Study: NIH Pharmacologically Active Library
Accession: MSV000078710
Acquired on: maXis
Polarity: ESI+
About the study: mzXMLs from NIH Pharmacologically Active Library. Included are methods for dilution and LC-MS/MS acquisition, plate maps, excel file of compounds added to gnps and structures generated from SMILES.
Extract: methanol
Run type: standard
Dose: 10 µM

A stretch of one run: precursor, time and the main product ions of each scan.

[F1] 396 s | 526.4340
89.0616 / 91; 116.0532 / 60;
128.1049 / 71; 135.1164 / 89;
156.0757 / 62; 171.0257 / 76;
192.2368 / 65; 219.0250 / 80;
249.1032 / 58; 250.8685 / 73;
252.8870 / 100; 258.9043 / 78;
287.2254 / 62; 323.3053 / 64;
330.1189 / 67; 357.2895 / 85;
403.1969 / 78; 409.1978 / 65;
474.2981 / 60; 512.1590 / 69;
524.3776 / 76; 524.8394 / 76

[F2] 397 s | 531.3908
90.0079 / 5; 105.0022 / 6;
133.0010 / 6; 143.0165 / 16;
153.9176 / 8; 159.1667 / 8;
161.0278 / 5; 162.9773 / 7;
200.0356 / 5; 216.9860 / 6;
234.0370 / 6; 358.7545 / 6;
360.2263 / 6; 375.7031 / 7;
385.1673 / 6; 426.2165 / 6;
435.1838 / 6; 465.3810 / 6;
486.3282 / 6; 487.3559 / 6;
528.3243 / 7; 531.3854 / 100

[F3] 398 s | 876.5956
107.8976 / 27; 108.0651 / 17;
151.9681 / 25; 190.1261 / 21;
231.0020 / 20; 242.8479 / 19;
265.1934 / 19; 314.8477 / 17;
361.1792 / 33; 361.2103 / 22;
366.1585 / 23; 369.2078 / 19;
434.8609 / 19; 465.8749 / 19;
501.9633 / 21; 510.0354 / 19;
537.3914 / 100; 537.4443 / 18;
538.3259 / 23; 538.3920 / 54;
657.1837 / 20; 873.0864 / 21

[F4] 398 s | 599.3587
76.0155 / 29; 133.9806 / 31;
136.1154 / 27; 144.9553 / 31;
156.9897 / 27; 200.9994 / 36;
216.9783 / 44; 281.0192 / 29;
329.2083 / 28; 359.2488 / 41;
363.2591 / 44; 377.2606 / 100;
378.2688 / 59; 379.2746 / 34;
465.2608 / 38; 467.2362 / 28;
545.3447 / 50; 563.3354 / 56;
581.3459 / 52; 582.3491 / 45;
597.8059 / 32; 599.3602 / 59

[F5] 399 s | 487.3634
125.0573 / 6; 176.1733 / 6;
183.9419 / 8; 203.1524 / 6;
216.9826 / 6; 218.9160 / 6;
229.0067 / 5; 234.2348 / 5;
235.1160 / 6; 241.1603 / 5;
287.1883 / 6; 299.2765 / 7;
305.1502 / 6; 317.8318 / 5;
352.9948 / 5; 354.6758 / 6;
363.9907 / 6; 413.2742 / 5;
419.3656 / 5; 441.4213 / 6;
450.8547 / 6; 487.3579 / 100

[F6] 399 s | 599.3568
95.0833 / 14; 237.1866 / 14;
246.0841 / 13; 258.7378 / 15;
269.1296 / 16; 359.2579 / 45;
360.2651 / 21; 374.2730 / 14;
377.2676 / 80; 378.2768 / 28;
447.2480 / 19; 449.2253 / 21;
450.2351 / 16; 506.6875 / 13;
538.3995 / 14; 545.3281 / 15;
563.3286 / 64; 564.3345 / 29;
571.2787 / 14; 581.3407 / 38;
582.3403 / 25; 599.3544 / 100

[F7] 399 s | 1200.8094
192.0988 / 15; 298.1482 / 18;
301.1456 / 14; 336.3023 / 18;
385.1710 / 13; 431.2977 / 12;
436.8127 / 12; 471.1563 / 12;
492.7971 / 20; 522.2571 / 12;
537.2549 / 16; 537.3945 / 100;
538.3995 / 36; 539.3873 / 19;
615.3342 / 13; 618.6465 / 13;
634.6744 / 13; 685.3265 / 12;
720.6217 / 14; 899.3031 / 15;
986.2793 / 12; 1198.7670 / 21

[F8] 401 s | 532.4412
110.9816 / 78; 133.0331 / 53;
143.0126 / 82; 161.0253 / 65;
185.1181 / 71; 195.9301 / 57;
198.9757 / 67; 216.1655 / 76;
216.9827 / 80; 217.9895 / 73;
219.0339 / 76; 264.9147 / 98;
288.1201 / 78; 309.1211 / 63;
332.2016 / 78; 349.1948 / 75;
367.3249 / 53; 384.1953 / 80;
403.1593 / 100; 419.1661 / 88;
433.1517 / 86; 524.0419 / 67

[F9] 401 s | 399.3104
106.0696 / 22; 116.1091 / 19;
147.1176 / 18; 174.1268 / 18;
176.0150 / 18; 182.9340 / 11;
186.1351 / 15; 191.0990 / 12;
191.1402 / 13; 214.0785 / 15;
214.1251 / 18; 227.9390 / 17;
260.1422 / 16; 265.1482 / 14;
274.9006 / 17; 284.2114 / 14;
293.2374 / 16; 318.1587 / 18;
335.1540 / 12; 396.3566 / 12;
396.4359 / 18; 399.3069 / 100

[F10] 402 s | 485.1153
128.9558 / 75; 133.1067 / 90;
147.1152 / 90; 175.1474 / 67;
205.1889 / 90; 223.1209 / 65;
227.0354 / 61; 229.0161 / 61;
242.0826 / 92; 254.1073 / 73;
262.0912 / 75; 265.1482 / 59;
311.2947 / 100; 312.2084 / 63;
318.7909 / 63; 357.0040 / 75;
360.1359 / 78; 440.2267 / 73;
442.3046 / 59; 483.2785 / 100;
483.3354 / 98; 485.1180 / 73

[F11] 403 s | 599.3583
303.1931 / 3; 345.2393 / 29;
346.2480 / 5; 359.2591 / 4;
363.2501 / 100; 364.2516 / 19;
365.2621 / 3; 377.2676 / 14;
378.2750 / 4; 399.2855 / 6;
447.2605 / 4; 449.2312 / 7;
467.2433 / 5; 468.2457 / 9;
545.3263 / 10; 546.3364 / 5;
563.3347 / 32; 564.3356 / 10;
581.3417 / 21; 582.3395 / 16;
583.3433 / 5; 599.3566 / 34

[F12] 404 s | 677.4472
133.0745 / 30; 156.8975 / 30;
162.9276 / 30; 184.8907 / 34;
208.9723 / 32; 275.0655 / 30;
329.2482 / 29; 336.8394 / 25;
343.8155 / 26; 363.2396 / 30;
403.4130 / 44; 431.1782 / 32;
446.7609 / 26; 459.0099 / 37;
499.9588 / 35; 520.6669 / 27;
531.1785 / 32; 537.3900 / 100;
573.6650 / 26; 578.7195 / 26;
670.0684 / 29; 677.4477 / 58

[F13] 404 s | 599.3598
219.1732 / 4; 249.1480 / 6;
315.1922 / 5; 345.2369 / 20;
346.2395 / 5; 347.2449 / 5;
363.2489 / 100; 363.9314 / 4;
364.2528 / 20; 365.2591 / 5;
399.2884 / 6; 449.2278 / 10;
465.2656 / 5; 467.2435 / 8;
468.2385 / 7; 545.3235 / 15;
546.3278 / 11; 563.3325 / 28;
564.3345 / 12; 581.3446 / 21;
582.3486 / 10; 599.3513 / 33

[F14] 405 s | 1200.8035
179.0859 / 10; 205.1174 / 7;
226.9453 / 10; 233.1851 / 11;
279.9125 / 10; 357.2368 / 14;
480.2027 / 9; 492.6956 / 12;
507.0013 / 8; 537.3929 / 100;
538.3884 / 36; 539.3870 / 21;
557.2047 / 10; 562.2620 / 12;
571.3359 / 8; 621.0698 / 9;
663.4487 / 8; 685.4280 / 22;
686.4398 / 8; 687.4594 / 10;
1152.9064 / 9; 1200.7965 / 14

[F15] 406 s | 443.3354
57.0138 / 100; 93.8954 / 74;
139.0405 / 72; 170.0978 / 68;
197.0851 / 89; 221.8589 / 61;
226.9513 / 54; 234.9939 / 84;
286.0023 / 63; 290.2523 / 77;
330.1732 / 56; 333.2943 / 89;
334.9861 / 54; 355.1671 / 65;
356.2106 / 49; 378.3812 / 51;
400.2728 / 63; 403.1889 / 84;
404.2327 / 79; 423.9472 / 49;
426.3931 / 58; 427.4088 / 72

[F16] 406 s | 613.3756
64.9071 / 15; 165.0634 / 16;
185.1316 / 16; 224.7826 / 15;
228.8954 / 20; 252.0679 / 20;
256.0715 / 18; 263.1715 / 15;
283.2556 / 24; 285.1514 / 16;
289.0566 / 14; 333.0291 / 19;
355.0658 / 16; 359.2555 / 22;
377.2665 / 100; 378.2740 / 16;
483.2606 / 16; 527.4097 / 17;
534.3387 / 19; 577.3623 / 22;
595.3430 / 24; 613.3760 / 29

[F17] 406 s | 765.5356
122.9276 / 9; 154.0237 / 10;
200.9994 / 8; 247.1469 / 9;
328.0284 / 8; 328.2159 / 10;
363.2811 / 7; 486.9516 / 7;
493.2612 / 9; 497.3985 / 9;
517.4290 / 8; 517.9407 / 8;
537.3876 / 19; 538.3979 / 11;
591.3366 / 8; 608.3043 / 8;
629.4556 / 8; 652.3148 / 8;
669.5632 / 10; 677.3365 / 7;
688.6288 / 9; 765.5327 / 100

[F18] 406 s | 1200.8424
100.9348 / 7; 226.9423 / 7;
292.1169 / 8; 325.1761 / 8;
355.6962 / 7; 369.2039 / 8;
425.8549 / 8; 457.8846 / 7;
463.0524 / 10; 487.2766 / 9;
537.3923 / 100; 538.4003 / 46;
538.5521 / 8; 539.4008 / 13;
677.0880 / 7; 683.3377 / 7;
683.4626 / 9; 685.4188 / 21;
686.4420 / 11; 690.0135 / 7;
890.5509 / 8; 899.6018 / 9

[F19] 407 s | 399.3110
47.0199 / 12; 123.0776 / 20;
132.0683 / 23; 133.1065 / 19;
137.9677 / 24; 140.0208 / 8;
161.1515 / 8; 161.8470 / 12;
162.9725 / 31; 194.0928 / 21;
197.1214 / 21; 198.1342 / 13;
224.0700 / 22; 272.1681 / 21;
273.1146 / 16; 282.1947 / 21;
290.1607 / 16; 290.7849 / 21;
356.0002 / 16; 357.2292 / 22;
380.7658 / 18; 399.3071 / 100

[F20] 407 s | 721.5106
95.0872 / 6; 123.9425 / 5;
173.0593 / 6; 186.8932 / 8;
226.9542 / 6; 236.9261 / 6;
267.1577 / 6; 275.1907 / 5;
358.7807 / 7; 365.1155 / 5;
404.1605 / 5; 471.1088 / 6;
481.1320 / 5; 507.3059 / 6;
513.2811 / 5; 537.4117 / 5;
618.9732 / 5; 685.7590 / 6;
718.3848 / 5; 719.4520 / 8;
719.6656 / 5; 721.5052 / 100

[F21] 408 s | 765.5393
187.1028 / 16; 189.0134 / 14;
221.0029 / 20; 250.1721 / 19;
274.1879 / 24; 280.1422 / 15;
286.1739 / 22; 361.1597 / 18;
368.3515 / 25; 369.2115 / 24;
403.1408 / 23; 442.2287 / 15;
450.1577 / 18; 538.4005 / 35;
539.3882 / 20; 591.3364 / 21;
607.7250 / 16; 675.4108 / 15;
686.4367 / 24; 719.4788 / 15;
720.9529 / 15; 765.5303 / 100

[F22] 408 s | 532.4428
104.9940 / 28; 143.0141 / 100;
161.0302 / 30; 162.0953 / 21;
184.8812 / 17; 195.1034 / 20;
213.1444 / 27; 216.9826 / 20;
233.2246 / 24; 234.9960 / 58;
237.8184 / 20; 267.1513 / 25;
280.9456 / 25; 338.1114 / 22;
340.9353 / 18; 409.2661 / 26;
430.7977 / 23; 436.2513 / 23;
448.2215 / 30; 487.3073 / 31;
488.3315 / 21; 513.3577 / 18

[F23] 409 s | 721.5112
123.1307 / 9; 168.1023 / 7;
178.1230 / 7; 231.1563 / 8;
264.1475 / 8; 296.8541 / 8;
317.1332 / 6; 329.1758 / 8;
333.2398 / 7; 367.7941 / 8;
374.3039 / 6; 399.3615 / 10;
399.7593 / 8; 435.3123 / 6;
445.2768 / 6; 453.9069 / 5;
537.3953 / 9; 538.4043 / 6;
655.3428 / 6; 685.4238 / 5;
719.4522 / 5; 721.5061 / 100

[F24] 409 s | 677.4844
184.8906 / 6; 201.0022 / 6;
243.1146 / 5; 244.1273 / 5;
337.1022 / 6; 350.1736 / 4;
361.2166 / 6; 385.3391 / 4;
457.7313 / 4; 481.2515 / 5;
482.2416 / 5; 493.0402 / 8;
508.2927 / 5; 519.1599 / 5;
537.3932 / 11; 538.3892 / 8;
557.4537 / 5; 567.3325 / 7;
622.3848 / 5; 646.8515 / 6;
675.4058 / 5; 677.4784 / 100

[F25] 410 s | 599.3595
252.0933 / 3; 330.1878 / 3;
345.2381 / 32; 346.2387 / 4;
363.2490 / 100; 364.2547 / 19;
365.2609 / 7; 399.2946 / 4;
448.2527 / 4; 449.2371 / 4;
465.2535 / 4; 479.2726 / 3;
497.2878 / 4; 545.3236 / 17;
546.3206 / 8; 555.3808 / 4;
563.3331 / 28; 564.3378 / 11;
581.3409 / 27; 582.3484 / 12;
583.3558 / 6; 599.3552 / 40

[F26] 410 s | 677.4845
145.1159 / 7; 163.1208 / 6;
218.0454 / 5; 219.0045 / 6;
222.9900 / 6; 224.0821 / 7;
228.0952 / 6; 258.2804 / 5;
336.3062 / 5; 402.1986 / 6;
403.1438 / 7; 480.8836 / 6;
481.2415 / 6; 513.9581 / 5;
523.3406 / 5; 524.4249 / 6;
537.3935 / 6; 538.3840 / 5;
538.4231 / 6; 552.2829 / 5;
600.3978 / 5; 677.4780 / 100

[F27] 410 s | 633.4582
81.8751 / 5; 156.0783 / 5;
167.1104 / 4; 243.1520 / 4;
351.7883 / 5; 399.1549 / 5;
408.1921 / 4; 421.1653 / 4;
437.2114 / 4; 439.2415 / 4;
445.5459 / 4; 450.2425 / 5;
459.0312 / 4; 463.2368 / 4;
471.4505 / 4; 505.2373 / 4;
577.7193 / 4; 599.9687 / 6;
603.7870 / 5; 609.2868 / 4;
628.5874 / 4; 633.4530 / 100

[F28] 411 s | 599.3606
205.1858 / 4; 249.1439 / 7;
345.2358 / 17; 346.2421 / 9;
363.2486 / 100; 364.2515 / 47;
461.2667 / 5; 463.2425 / 7;
464.2390 / 10; 479.2768 / 9;
481.2638 / 5; 483.2661 / 5;
537.3799 / 6; 545.3141 / 9;
546.3393 / 10; 563.3329 / 24;
564.3235 / 9; 565.3195 / 7;
581.3433 / 26; 582.3347 / 18;
583.3320 / 7; 599.3548 / 43

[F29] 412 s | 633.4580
133.0835 / 4; 135.0770 / 3;
158.9608 / 3; 185.1965 / 2;
212.8307 / 2; 259.8819 / 2;
312.2818 / 2; 356.7704 / 2;
365.2220 / 2; 409.1776 / 3;
423.2670 / 3; 427.2812 / 3;
457.7950 / 3; 477.7023 / 3;
485.0033 / 4; 499.5935 / 2;
537.4117 / 3; 568.4706 / 2;
592.3532 / 3; 611.3858 / 2;
629.1109 / 3; 633.4540 / 100

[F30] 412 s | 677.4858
117.0976 / 47; 162.9250 / 61;
167.0305 / 53; 204.9863 / 57;
259.9108 / 50; 265.9587 / 60;
279.1670 / 50; 331.1031 / 49;
359.1503 / 61; 409.6527 / 61;
427.0179 / 71; 469.2832 / 50;
478.8340 / 47; 481.2609 / 50;
516.3474 / 49; 537.3810 / 91;
538.3967 / 100; 539.4156 / 49;
598.3848 / 73; 616.3466 / 60;
623.4080 / 67; 673.6171 / 53

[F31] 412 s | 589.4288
65.9875 / 4; 114.8705 / 5;
207.9060 / 5; 209.8995 / 6;
275.1742 / 4; 283.3460 / 4;
295.2171 / 5; 296.2439 / 4;
348.9901 / 5; 389.2126 / 5;
393.2076 / 6; 394.2038 / 4;
401.3007 / 4; 481.8220 / 5;
489.4185 / 4; 506.2306 / 5;
525.2817 / 6; 540.6602 / 4;
546.3768 / 4; 559.7161 / 5;
586.3648 / 4; 589.4266 / 100

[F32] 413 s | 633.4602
122.0882 / 8; 165.1196 / 10;
220.1841 / 9; 233.0574 / 8;
236.9966 / 14; 281.1325 / 11;
303.1002 / 9; 357.1540 / 11;
365.1422 / 11; 368.6571 / 10;
385.1710 / 11; 405.2159 / 11;
454.2206 / 10; 474.9787 / 8;
538.3903 / 9; 547.1679 / 12;
553.7520 / 12; 561.6342 / 10;
563.3666 / 8; 594.5204 / 8;
630.3695 / 8; 633.4541 / 100

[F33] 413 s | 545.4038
93.0698 / 7; 109.1000 / 10;
134.9461 / 9; 160.9469 / 7;
175.0365 / 9; 184.8825 / 8;
190.1177 / 7; 243.1083 / 7;
265.1414 / 7; 278.1835 / 8;
316.1096 / 8; 342.1638 / 8;
417.8589 / 7; 441.8144 / 8;
442.9740 / 8; 453.7415 / 11;
472.6652 / 7; 535.2453 / 8;
541.1786 / 9; 542.4434 / 12;
543.2920 / 7; 545.3980 / 100

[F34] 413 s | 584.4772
46.9203 / 62; 78.9092 / 47;
123.1185 / 43; 131.0707 / 41;
133.0880 / 88; 217.1233 / 37;
255.0119 / 43; 268.2096 / 44;
284.8120 / 39; 311.2943 / 43;
313.2991 / 50; 327.1960 / 36;
368.3478 / 100; 368.6648 / 37;
369.3624 / 36; 371.2220 / 40;
533.5383 / 43; 547.3867 / 55;
547.8199 / 35; 579.3369 / 50;
582.8200 / 61; 582.9257 / 50

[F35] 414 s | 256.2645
88.9199 / 35; 102.0905 / 47;
121.1094 / 31; 128.0600 / 31;
130.1178 / 41; 133.0171 / 31;
144.1321 / 21; 156.0858 / 22;
161.1036 / 25; 170.0875 / 33;
170.2069 / 25; 172.1103 / 21;
176.9854 / 25; 184.1040 / 50;
187.1002 / 18; 188.1171 / 26;
189.0792 / 21; 200.1989 / 33;
214.2123 / 21; 218.0101 / 18;
240.1817 / 25; 256.2648 / 100

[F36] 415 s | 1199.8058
143.0089 / 8; 219.1695 / 8;
220.1725 / 7; 288.9289 / 7;
291.1178 / 9; 299.8382 / 7;
345.9000 / 8; 413.2259 / 7;
486.8508 / 8; 535.1398 / 9;
536.9508 / 7; 537.3918 / 100;
537.7628 / 8; 538.2374 / 7;
538.3984 / 42; 539.3970 / 18;
542.2074 / 9; 562.1206 / 7;
608.3831 / 7; 685.4334 / 17;
686.4495 / 11; 688.4576 / 9

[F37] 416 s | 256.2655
102.0899 / 74; 103.1362 / 69;
113.9700 / 47; 125.0219 / 100;
132.0821 / 72; 153.0496 / 66;
156.0782 / 55; 168.0043 / 55;
171.1022 / 74; 181.0891 / 69;
182.0841 / 66; 184.1099 / 90;
186.0915 / 69; 196.1056 / 41;
198.0879 / 48; 200.0974 / 66;
208.1170 / 59; 212.1113 / 72;
212.1374 / 67; 216.9299 / 76;
217.1058 / 79; 226.9992 / 41

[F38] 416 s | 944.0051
49.9142 / 32; 102.0858 / 31;
124.1243 / 37; 279.1804 / 40;
285.1951 / 41; 294.9266 / 31;
304.8770 / 29; 305.0821 / 30;
332.9129 / 30; 399.3336 / 33;
445.8019 / 43; 446.7227 / 40;
461.7769 / 31; 491.3137 / 40;
537.3901 / 76; 538.4009 / 100;
539.4069 / 31; 585.7789 / 30;
656.3113 / 34; 685.4149 / 33;
724.3077 / 37; 754.8006 / 43

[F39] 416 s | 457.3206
126.0431 / 100; 160.9899 / 57;
161.1313 / 57; 175.1129 / 73;
196.9901 / 78; 201.1574 / 65;
204.1920 / 75; 217.1175 / 56;
227.0682 / 67; 230.0712 / 71;
239.8116 / 67; 250.1346 / 70;
259.2439 / 76; 261.1220 / 60;
272.1715 / 65; 277.1721 / 71;
280.0690 / 79; 302.1378 / 56;
335.1136 / 56; 395.9244 / 54;
413.2625 / 68; 439.3163 / 70

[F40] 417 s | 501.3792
149.1295 / 7; 157.0745 / 6;
160.0796 / 5; 179.9206 / 4;
184.8907 / 5; 244.0621 / 6;
244.1990 / 5; 247.1939 / 5;
260.9420 / 5; 340.1422 / 5;
341.2149 / 4; 353.1521 / 5;
370.7852 / 4; 382.2512 / 5;
385.0658 / 5; 389.8100 / 5;
404.7812 / 5; 425.2762 / 5;
470.1765 / 4; 470.7204 / 5;
499.3804 / 6; 501.3749 / 100

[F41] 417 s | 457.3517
138.1268 / 4; 175.0367 / 4;
177.1496 / 7; 186.0889 / 6;
209.0643 / 6; 227.0773 / 5;
232.1652 / 6; 232.8176 / 4;
241.9678 / 7; 255.0725 / 5;
313.3557 / 4; 314.1595 / 6;
314.2054 / 6; 329.1398 / 7;
387.8751 / 7; 398.0502 / 5;
403.4729 / 4; 423.4189 / 5;
433.2595 / 4; 439.4042 / 6;
454.4204 / 7; 457.3467 / 100

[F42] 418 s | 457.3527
93.0699 / 7; 109.1000 / 6;
147.1272 / 6; 157.1069 / 9;
170.9556 / 6; 175.1499 / 8;
184.8826 / 9; 203.1781 / 7;
204.9807 / 6; 235.1405 / 7;
261.1479 / 8; 285.2456 / 9;
291.1212 / 6; 305.8057 / 7;
335.2012 / 6; 342.3261 / 6;
385.1752 / 6; 387.3383 / 7;
411.2377 / 7; 416.2253 / 6;
451.0579 / 6; 457.3469 / 100

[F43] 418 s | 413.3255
78.0365 / 88; 94.8739 / 100;
119.0701 / 79; 167.1361 / 81;
177.1257 / 65; 184.8826 / 48;
187.1520 / 47; 201.0192 / 64;
203.1242 / 71; 207.0833 / 76;
234.1010 / 64; 257.1939 / 72;
272.1519 / 40; 291.2095 / 53;
313.2032 / 71; 327.1280 / 60;
332.2089 / 74; 341.2296 / 64;
372.0280 / 53; 373.2498 / 67;
410.3825 / 57; 411.2498 / 43

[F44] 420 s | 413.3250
121.1051 / 8; 137.1275 / 7;
148.1163 / 9; 158.0939 / 8;
165.9598 / 9; 183.0362 / 14;
200.1398 / 8; 206.2051 / 8;
216.0954 / 8; 251.1683 / 7;
259.1031 / 7; 297.2935 / 8;
322.0900 / 8; 324.7889 / 7;
325.2015 / 7; 357.6511 / 7;
360.3171 / 8; 371.1457 / 7;
382.9014 / 8; 389.2523 / 7;
396.3645 / 7; 413.3191 / 100

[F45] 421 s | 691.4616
107.0743 / 20; 174.9709 / 20;
193.1542 / 28; 240.8794 / 21;
325.2123 / 16; 335.1139 / 16;
338.8881 / 23; 363.1790 / 22;
390.8443 / 15; 414.2724 / 18;
428.2449 / 19; 442.8028 / 18;
458.2854 / 19; 487.3229 / 19;
511.8712 / 16; 538.4140 / 20;
562.0642 / 23; 592.6979 / 21;
621.4225 / 18; 654.1364 / 16;
689.1204 / 24; 691.4525 / 100

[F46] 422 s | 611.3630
155.1672 / 18; 160.0998 / 19;
167.0050 / 19; 170.9661 / 20;
186.8255 / 21; 201.1718 / 18;
257.0865 / 22; 259.1737 / 18;
304.1098 / 18; 329.1039 / 19;
375.7034 / 19; 377.2666 / 100;
378.0488 / 18; 378.2683 / 57;
415.6532 / 21; 530.3580 / 20;
530.5322 / 23; 541.4341 / 22;
573.4174 / 20; 591.3663 / 22;
593.3296 / 23; 594.3458 / 27

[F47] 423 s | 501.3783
144.0819 / 9; 145.9610 / 6;
146.0284 / 11; 172.1260 / 5;
173.1249 / 9; 201.8978 / 8;
244.8432 / 6; 280.2057 / 5;
340.9759 / 7; 351.2882 / 6;
355.1597 / 6; 355.1897 / 7;
364.1998 / 7; 412.2635 / 11;
415.1864 / 6; 433.3464 / 6;
473.4231 / 6; 484.4953 / 7;
492.7134 / 6; 499.3448 / 7;
499.3759 / 8; 501.3757 / 100

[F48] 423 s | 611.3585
107.0166 / 19; 218.9574 / 24;
236.8160 / 20; 236.9507 / 18;
239.0694 / 16; 242.9844 / 19;
253.2132 / 17; 277.1689 / 27;
312.0675 / 19; 336.1638 / 20;
356.1356 / 18; 359.2485 / 24;
377.2630 / 100; 378.2683 / 39;
385.1687 / 23; 432.3568 / 17;
537.3890 / 27; 553.2560 / 19;
593.3444 / 18; 594.3413 / 31;
609.4635 / 19; 611.3524 / 88

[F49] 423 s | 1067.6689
158.9710 / 8; 271.9155 / 8;
296.9056 / 6; 329.6635 / 6;
364.2416 / 7; 390.8047 / 9;
400.2172 / 6; 405.1176 / 6;
405.2699 / 9; 407.3601 / 6;
426.1385 / 7; 449.4699 / 6;
487.3515 / 9; 549.3073 / 6;
552.5260 / 6; 553.2564 / 100;
553.3467 / 7; 553.3551 / 8;
554.2613 / 33; 555.2736 / 20;
555.3741 / 6; 560.7717 / 6

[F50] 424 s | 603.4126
131.0844 / 30; 138.8951 / 27;
167.0872 / 32; 184.8862 / 27;
198.9954 / 23; 217.9836 / 24;
273.1806 / 26; 317.3141 / 30;
319.0786 / 23; 391.1866 / 26;
418.1562 / 27; 443.9928 / 23;
487.9009 / 23; 537.3726 / 25;
537.4045 / 24; 538.4021 / 28;
545.3123 / 30; 557.3727 / 30;
558.4036 / 26; 566.0867 / 23;
600.9245 / 26; 603.4066 / 100

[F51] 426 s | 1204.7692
377.2655 / 17; 378.2690 / 4;
577.3480 / 5; 595.3605 / 12;
596.3660 / 6; 613.3705 / 100;
614.3733 / 44; 615.3759 / 8

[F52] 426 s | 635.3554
263.1594 / 7; 281.0735 / 15;
282.0797 / 6; 289.8560 / 3;
375.2470 / 7; 377.2631 / 100;
378.2695 / 20; 399.2467 / 19;
400.2494 / 8; 417.2686 / 6;
581.2252 / 3; 617.3683 / 4;
635.3516 / 33

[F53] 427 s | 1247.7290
377.2659 / 37; 378.2676 / 11;
399.2452 / 3; 635.3522 / 100;
636.3566 / 31; 637.3580 / 9;
1247.7152 / 10

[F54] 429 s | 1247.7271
59.9913 / 14; 226.0378 / 13;
238.1809 / 16; 288.0965 / 14;
377.2591 / 83; 378.2604 / 30;
380.2649 / 15; 404.2688 / 16;
414.8580 / 15; 419.8592 / 19;
470.0081 / 15; 491.7596 / 15;
537.3876 / 19; 569.3825 / 12;
613.3779 / 17; 617.3604 / 19;
635.3538 / 100; 635.4522 / 16;
636.3546 / 93; 637.3577 / 17;
703.6000 / 12; 1247.7396 / 40

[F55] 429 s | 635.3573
123.1152 / 10; 165.0507 / 10;
187.0675 / 10; 190.1206 / 12;
215.1747 / 12; 222.1615 / 10;
258.0692 / 10; 270.8860 / 10;
375.2463 / 14; 377.2640 / 100;
377.3870 / 14; 378.2684 / 27;
379.2025 / 10; 399.2523 / 47;
400.2610 / 15; 460.4821 / 10;
531.3113 / 10; 542.8981 / 10;
547.3406 / 10; 591.4432 / 11;
617.3488 / 10; 633.4152 / 16

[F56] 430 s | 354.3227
100.0610 / 48; 101.0429 / 38;
127.0261 / 35; 147.1128 / 38;
162.9379 / 50; 170.0980 / 52;
177.0941 / 33; 184.9071 / 41;
210.1277 / 100; 218.9193 / 33;
228.0893 / 35; 256.8176 / 46;
314.1456 / 31; 339.2547 / 43;
352.1320 / 18; 352.2553 / 44

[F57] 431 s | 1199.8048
219.1726 / 13; 226.9516 / 6;
289.9544 / 6; 316.0429 / 6;
461.2816 / 6; 492.8465 / 7;
508.6076 / 7; 533.4519 / 6;
537.0574 / 7; 537.3227 / 6;
537.3924 / 100; 537.4561 / 8;
537.5649 / 6; 538.3948 / 22;
539.3953 / 16; 681.4046 / 6;
683.4573 / 5; 685.4406 / 9;
686.4235 / 7; 686.4673 / 5;
687.3976 / 7; 1197.7554 / 11

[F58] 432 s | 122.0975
50.8552 / 56; 106.0711 / 38;
107.0745 / 100; 122.0983 / 73

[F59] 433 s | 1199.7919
200.8783 / 5; 219.1734 / 7;
259.1769 / 6; 264.9279 / 5;
265.9688 / 6; 368.4093 / 5;
445.4286 / 5; 481.4863 / 6;
484.4563 / 5; 487.4529 / 6;
535.7067 / 8; 537.3900 / 100;
538.3987 / 34; 539.3917 / 8;
540.3907 / 8; 620.3182 / 6;
670.2336 / 6; 685.4263 / 12;
686.4265 / 7; 687.4401 / 5;
900.5969 / 5; 922.5812 / 6

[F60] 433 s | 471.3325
123.0933 / 22; 133.0975 / 56;
153.0005 / 59; 165.0534 / 62;
173.1408 / 53; 185.8908 / 48;
187.1548 / 60; 210.0527 / 47;
236.0602 / 62; 260.2482 / 45;
260.7236 / 40; 276.0998 / 52;
294.8039 / 19; 324.2117 / 45;
338.8955 / 48; 361.1791 / 53;
409.1942 / 37; 427.2118 / 53;
468.4779 / 36; 469.2925 / 55;
469.3534 / 100; 469.3855 / 33

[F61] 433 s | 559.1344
149.1257 / 44; 222.9158 / 41;
225.0575 / 45; 284.1342 / 45;
286.1171 / 43; 295.0910 / 52;
299.0463 / 45; 306.2969 / 46;
310.3087 / 52; 337.1026 / 52;
340.0287 / 45; 354.1405 / 46;
356.9589 / 60; 369.1699 / 46;
378.9703 / 60; 436.2643 / 61;
451.7305 / 46; 453.1996 / 52;
519.3646 / 55; 524.8127 / 43;
557.4814 / 100; 559.1378 / 57

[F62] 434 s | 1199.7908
134.9986 / 8; 219.1696 / 8;
225.8853 / 10; 328.2812 / 7;
390.8641 / 10; 504.4192 / 8;
536.2319 / 10; 537.3915 / 100;
537.4586 / 10; 538.3945 / 61;
539.3926 / 41; 596.7897 / 8;
618.3701 / 11; 683.2396 / 8;
685.4268 / 40; 687.4653 / 12;
842.4619 / 8; 899.6147 / 7;
1195.2566 / 8; 1197.7469 / 16;
1197.8125 / 11; 1199.7786 / 42

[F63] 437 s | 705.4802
107.9639 / 16; 112.0069 / 22;
121.0680 / 21; 175.0974 / 18;
194.1126 / 15; 232.8968 / 25;
257.2453 / 18; 278.1342 / 15;
323.2128 / 21; 373.2232 / 17;
381.1278 / 15; 388.3421 / 15;
488.7635 / 17; 535.2647 / 20;
537.3928 / 20; 562.0599 / 19;
563.3015 / 16; 607.3729 / 16;
646.8120 / 21; 656.5367 / 20;
660.6024 / 16; 705.4731 / 100
